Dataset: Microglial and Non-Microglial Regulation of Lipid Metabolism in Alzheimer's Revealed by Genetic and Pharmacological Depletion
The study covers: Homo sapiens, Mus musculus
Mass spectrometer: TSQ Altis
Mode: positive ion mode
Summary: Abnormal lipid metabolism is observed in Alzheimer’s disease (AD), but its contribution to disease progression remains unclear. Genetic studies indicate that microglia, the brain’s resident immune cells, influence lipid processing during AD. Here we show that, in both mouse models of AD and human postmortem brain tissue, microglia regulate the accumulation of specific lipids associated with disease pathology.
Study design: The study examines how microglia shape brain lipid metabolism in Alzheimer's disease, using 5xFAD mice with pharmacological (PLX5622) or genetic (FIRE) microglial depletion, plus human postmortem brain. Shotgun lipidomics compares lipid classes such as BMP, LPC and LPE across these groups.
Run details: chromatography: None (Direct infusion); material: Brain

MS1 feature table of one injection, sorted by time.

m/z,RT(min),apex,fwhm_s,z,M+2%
993.7,5.78,3.4e5,26,-,-
966.0,5.78,3.1e5,30,-,-
955.0,5.78,3.1e5,11,-,-
978.0,5.78,2.9e5,10,-,-
928.9,5.79,4.1e5,18,-,-
703.1,5.79,3.9e5,12,-,-
866.6,5.79,3.8e5,17,-,-
821.8,5.79,3.7e5,6,-,-
748.7,5.79,3.7e5,14,-,-
925.4,5.79,3.5e5,35,-,-
914.9,5.79,3.3e5,16,-,-
837.0,5.80,3.9e5,9,-,-
886.1,5.80,3.7e5,20,1,-
877.8,5.80,3.3e5,42,-,-
860.1,5.80,3.2e5,23,-,-
896.8,5.80,2.7e5,5,-,-
986.5,5.80,2.6e5,12,-,-
716.9,5.82,4.3e5,26,-,-
878.9,5.82,4.0e5,43,-,-
619.2,5.82,3.9e5,8,-,-
954.4,5.82,3.9e5,10,-,-
660.2,5.82,3.9e5,11,-,-
846.2,5.83,3.8e5,24,-,-
622.4,5.83,3.5e5,48,-,-
889.1,5.83,3.4e5,10,-,-
926.2,5.83,3.1e5,38,-,-
735.9,5.83,2.9e5,6,-,-
762.1,5.85,4.4e5,12,-,-
832.9,5.85,4.3e5,10,-,-
820.0,5.85,4.3e5,7,-,-
867.5,5.85,4.0e5,87,-,-
842.8,5.85,3.8e5,8,-,-
912.2,5.85,3.8e5,21,-,-
706.0,5.85,3.5e5,4,-,-
941.5,5.85,3.5e5,28,-,-
708.0,5.85,3.5e5,5,-,-
715.0,5.85,3.4e5,19,-,-
958.8,5.85,3.4e5,40,-,-
629.8,5.85,3.3e5,7,-,-
980.9,5.85,3.1e5,12,-,-
